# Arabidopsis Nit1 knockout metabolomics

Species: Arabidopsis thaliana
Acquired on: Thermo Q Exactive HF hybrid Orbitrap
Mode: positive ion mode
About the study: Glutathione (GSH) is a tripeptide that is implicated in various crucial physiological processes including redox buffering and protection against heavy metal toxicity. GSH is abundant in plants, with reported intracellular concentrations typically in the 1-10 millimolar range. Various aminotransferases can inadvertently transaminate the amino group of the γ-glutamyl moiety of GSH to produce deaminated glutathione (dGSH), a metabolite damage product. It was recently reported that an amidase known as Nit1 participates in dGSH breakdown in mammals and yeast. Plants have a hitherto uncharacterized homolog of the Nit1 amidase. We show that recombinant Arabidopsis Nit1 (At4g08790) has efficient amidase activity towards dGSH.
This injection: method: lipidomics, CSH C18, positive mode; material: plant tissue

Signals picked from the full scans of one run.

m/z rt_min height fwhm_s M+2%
149.023 0.08 2.5e6 5 -
149.023 0.18 2.9e6 5 -
163.133 0.23 1.3e6 18 -
130.159 0.24 2.7e6 3 -
436.142 0.37 9.1e5 2 -
160.076 0.38 4.7e6 1 -
202.126 0.38 3.9e6 1 -
149.023 0.38 3.6e6 10 -
400.145 0.38 3.3e6 2 -
741.224 0.38 3.2e6 1 -
236.168 0.38 2.5e6 2 -
365.106 0.38 2.4e6 1 -
511.144 0.38 1.7e6 2 -
207.059 0.38 1.7e6 1 -
494.118 0.38 1.2e6 2 -
372.114 0.38 8.3e5 2 -
194.085 0.39 4.8e6 1 -
257.117 0.39 4.5e6 1 -
237.069 0.39 4.0e6 1 -
360.150 0.39 3.7e6 2 -
299.116 0.39 3.5e6 1 -
611.161 0.39 3.4e6 1 -
256.081 0.39 2.9e6 1 -
175.108 0.39 2.9e6 1 -
213.090 0.39 2.5e6 1 -
433.113 0.39 2.4e6 2 -
258.110 0.39 2.0e6 1 -
191.103 0.39 2.0e6 1 -
625.176 0.39 1.9e6 1 -
315.122 0.39 1.9e6 1 -
197.063 0.39 1.8e6 1 -
180.069 0.39 1.4e6 2 -
236.131 0.39 1.4e6 1 -
373.128 0.39 9.8e5 1 -
236.114 0.39 7.1e5 1 -
570.218 0.39 7.1e5 2 -
287.055 0.39 6.3e5 2 -
598.250 0.39 6.2e5 1 -
145.050 0.39 5.2e5 3 -
360.165 0.39 5.5e6 2 -
327.158 0.39 5.4e6 1 -
381.080 0.39 4.8e6 1 -
633.121 0.39 4.0e6 1 -
330.118 0.39 3.8e6 2 -
808.303 0.39 3.5e6 2 -
193.126 0.39 3.1e6 1 -
303.084 0.39 2.9e6 2 -
158.081 0.39 2.8e6 1 -
321.095 0.39 2.6e6 1 -
535.181 0.39 2.6e6 2 -
813.259 0.39 2.3e6 1 -
313.032 0.39 2.2e6 1 -
319.079 0.39 2.2e6 1 -
283.132 0.39 2.2e6 1 -
591.148 0.39 2.0e6 1 -
137.063 0.39 1.9e6 1 -
180.087 0.39 1.8e6 1 -
232.041 0.39 1.8e6 1 -
163.075 0.39 1.6e6 2 -
268.104 0.39 1.6e6 1 -
390.176 0.39 1.5e6 3 -
161.092 0.39 1.4e6 2 -
799.221 0.39 1.4e6 2 -
203.053 0.39 1.3e6 1 -
282.155 0.39 1.3e6 2 -
380.079 0.39 1.3e6 2 -
249.037 0.39 1.3e6 1 -
302.135 0.39 1.3e6 2 -
538.229 0.39 1.1e6 1 -
540.245 0.39 1.1e6 2 -
576.180 0.39 1.1e6 2 -
320.134 0.39 1.1e6 1 -
487.192 0.39 1.0e6 1 -
193.086 0.39 1.0e6 2 -
338.064 0.39 9.7e5 2 -
307.079 0.39 9.7e5 1 -
136.062 0.39 9.6e5 1 -
365.120 0.39 9.6e5 1 -
437.078 0.39 9.4e5 1 -
387.128 0.39 8.7e5 1 -
389.157 0.39 8.7e5 2 -
663.132 0.39 8.2e5 1 -
250.147 0.39 7.8e5 2 -
363.068 0.39 7.5e5 2 -
428.177 0.39 7.5e5 1 -
169.059 0.39 6.4e5 2 -
365.066 0.39 6.3e5 1 -
398.167 0.39 6.3e5 1 -
377.074 0.39 5.8e5 1 -
370.121 0.39 5.6e5 2 -
162.076 0.39 5.6e5 1 -
422.166 0.39 5.2e5 2 -
143.082 0.40 5.0e6 2 -
219.027 0.40 4.7e6 1 -
185.032 0.40 4.2e6 1 -
261.156 0.40 3.6e6 2 -
146.092 0.40 3.1e6 2 -
409.111 0.40 2.7e6 2 -
178.126 0.40 2.1e6 2 -
617.126 0.40 2.0e6 2 -
